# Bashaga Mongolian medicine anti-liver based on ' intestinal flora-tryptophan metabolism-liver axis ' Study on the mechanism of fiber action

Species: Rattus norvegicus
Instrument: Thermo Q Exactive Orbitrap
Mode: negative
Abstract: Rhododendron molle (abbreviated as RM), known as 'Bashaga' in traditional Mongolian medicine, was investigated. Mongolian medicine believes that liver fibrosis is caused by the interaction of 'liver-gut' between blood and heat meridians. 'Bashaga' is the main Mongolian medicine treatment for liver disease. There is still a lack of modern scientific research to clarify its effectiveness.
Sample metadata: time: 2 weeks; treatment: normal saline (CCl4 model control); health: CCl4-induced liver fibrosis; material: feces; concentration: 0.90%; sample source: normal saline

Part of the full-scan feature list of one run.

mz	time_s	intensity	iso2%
304.9371	622	3.9e4	-
254.8518	622	3.3e4	-
456.8389	622	3.2e4	-
138.0185	622	1.8e4	-
222.8404	624	1.5e5	-
129.0124	624	7.4e4	-
426.8009	624	3.6e4	-
403.8517	624	1.8e4	-
447.1456	628	3.8e5	-
285.9669	628	2.6e5	-
194.9051	628	2.5e5	-
180.9722	628	2.3e5	-
384.9353	628	2.2e5	-
118.8984	628	2.2e5	-
452.9230	628	2.0e5	-
514.1511	628	2.0e5	-
549.3643	628	1.9e5	-
396.8908	628	1.8e5	-
520.9100	628	1.7e5	-
440.0748	628	1.7e5	-
497.2944	628	1.7e5	-
442.0712	628	1.6e5	-
115.9150	628	1.6e5	-
414.1269	628	1.5e5	-
378.1507	628	1.5e5	-
176.8424	628	1.5e5	-
120.8954	628	1.1e5	-
469.9125	628	1.0e5	-
134.8881	628	1.0e5	-
264.9446	628	1.0e5	-
152.8856	628	8.9e4	-
346.9968	628	7.5e4	-
462.1410	628	7.5e4	-
537.9004	628	7.4e4	-
166.0217	628	6.8e4	-
238.9314	628	6.7e4	-
216.9440	628	6.7e4	-
153.0043	628	3.9e4	-
464.8789	628	3.2e4	-
106.0397	630	3.5e5	-
642.3949	630	3.5e5	-
658.3902	630	3.1e5	-
195.9968	630	3.1e5	-
181.0708	630	2.7e5	-
353.9543	630	2.6e5	-
329.0280	630	2.2e5	-
301.0330	630	2.1e5	-
589.4472	630	2.0e5	-
356.0468	630	1.6e5	-
408.1608	630	1.5e5	-
209.0660	630	1.4e5	-
279.2329	630	1.4e5	-
237.0613	630	1.3e5	-
424.1558	630	1.3e5	-
466.1666	630	1.3e5	-
328.0519	630	1.3e5	-
263.9849	630	1.1e5	-
145.0501	630	1.1e5	-
609.4722	630	8.8e4	-
421.9417	630	8.7e4	-
137.0093	630	7.8e4	-
331.0249	630	7.7e4	-
401.9252	630	7.6e4	-
331.9727	630	6.7e4	-
273.0384	630	6.2e4	-
122.0335	630	3.2e4	-
611.4282	630	3.2e4	-
157.0509	630	2.5e4	-
475.3428	633	3.2e5	-
265.9506	633	1.5e5	-
333.9381	633	1.4e5	-
180.8392	633	7.8e4	-
303.0303	633	5.7e4	-
115.9135	633	4.6e4	-
116.9615	633	3.7e4	-
251.0924	633	3.3e4	-
134.0348	633	2.4e4	-
349.8341	633	1.8e4	-
547.0707	635	1.2e5	-
178.8424	635	1.2e5	-
370.9443	635	1.2e5	-
160.9345	635	8.8e4	-
115.9522	635	4.8e4	-
149.0094	635	4.0e4	-
482.9286	635	1.9e4	-
299.2590	637	2.6e5	-
202.9056	637	1.2e5	-
342.8725	637	5.2e4	-
438.9316	637	5.1e4	-
302.9570	637	5.1e4	-
200.9540	637	4.9e4	-
116.8938	637	4.3e4	-
102.9555	637	4.2e4	-
267.9279	639	1.5e5	-
233.1543	639	1.2e5	-
359.8628	639	6.3e4	-
412.2888	639	5.7e4	-
444.8403	639	4.9e4	-
280.9751	639	4.8e4	-
506.9188	639	4.3e4	-
491.2833	639	4.0e4	-
378.7534	639	3.8e4	-
291.8754	639	3.5e4	-
257.8563	639	3.5e4	-
343.9256	639	1.9e4	-
430.8712	639	1.5e4	-
279.0095	641	9.5e4	-
461.3637	641	7.9e4	-
375.1847	641	7.7e4	-
352.9057	641	7.4e4	-
204.9239	641	7.2e4	-
212.9103	641	5.9e4	-
323.9092	641	5.6e4	-
285.8415	641	5.6e4	-
354.8710	641	4.0e4	-
762.5715	641	3.9e4	-
420.8424	641	3.9e4	-
198.9333	641	3.7e4	-
341.8238	641	3.4e4	-
619.4569	641	3.2e4	-
100.9245	641	1.9e4	-
149.9934	643	3.9e5	-
115.9155	643	1.7e5	-
455.2105	643	1.6e5	-
146.9205	643	1.3e5	-
549.3638	643	8.2e4	-
376.8528	643	6.6e4	-
115.9534	643	6.5e4	-
321.0435	643	5.8e4	-
503.8934	643	5.7e4	-
199.9109	643	5.6e4	-
163.9124	643	5.5e4	-
306.9191	643	5.0e4	-
344.8423	643	4.4e4	-
146.0236	643	2.0e4	-
196.0248	643	1.9e4	-
131.0701	643	1.8e4	-
129.0059	643	1.8e4	-
302.8072	643	1.7e4	-
486.9029	645	7.4e4	-
427.8502	645	3.8e4	-
144.9163	645	3.5e4	-
213.9906	645	1.7e4	-
450.8534	645	1.3e4	-
591.4628	648	3.2e5	12
463.3431	648	1.3e5	-
197.9624	648	1.1e5	-
418.9154	648	7.4e4	-
613.4438	648	6.9e4	-
340.8992	648	5.6e4	-
306.8231	648	4.4e4	-
408.8865	648	3.7e4	-
200.8508	648	3.4e4	-
255.9217	648	3.1e4	-
377.2731	648	2.9e4	-
571.8792	648	1.8e4	-
119.0238	648	1.7e4	-
490.1517	650	2.0e5	-
417.3373	650	1.8e5	-
380.3169	650	1.4e5	-
313.2385	650	1.1e5	-
635.4503	650	7.7e4	-
203.9038	650	5.3e4	-
266.9847	650	4.6e4	-
304.9370	650	4.5e4	-
271.9788	650	3.9e4	-
348.9624	650	3.9e4	-
272.9120	650	3.4e4	-
180.9884	650	1.4e4	-
335.9155	650	1.4e4	-
338.7608	652	4.1e4	-
478.8206	652	4.0e4	-
455.9218	652	3.9e4	-
202.8814	652	3.7e4	-
225.1492	652	3.6e4	-
511.7788	652	3.2e4	-
195.1384	652	3.2e4	-
537.8732	652	3.2e4	-
208.9766	652	3.0e4	-
197.8071	654	1.9e5	-
360.9160	654	4.2e4	-
554.8894	654	3.6e4	-
308.8656	654	3.2e4	-
499.3098	656	8.7e4	-
295.9226	656	8.7e4	-
461.8303	656	1.8e4	-
269.2122	658	1.5e5	-
219.8717	658	8.6e4	-
214.9528	658	7.1e4	-
280.9751	658	6.4e4	-
426.8012	658	5.2e4	-
130.0399	658	4.9e4	-
222.0015	658	4.7e4	-
174.0011	658	2.6e4	-
282.8468	658	2.2e4	-
363.9873	660	8.2e4	-
425.8771	660	4.1e4	-
365.9525	660	3.7e4	-
514.7974	660	2.0e4	-
299.2590	662	3.5e5	-
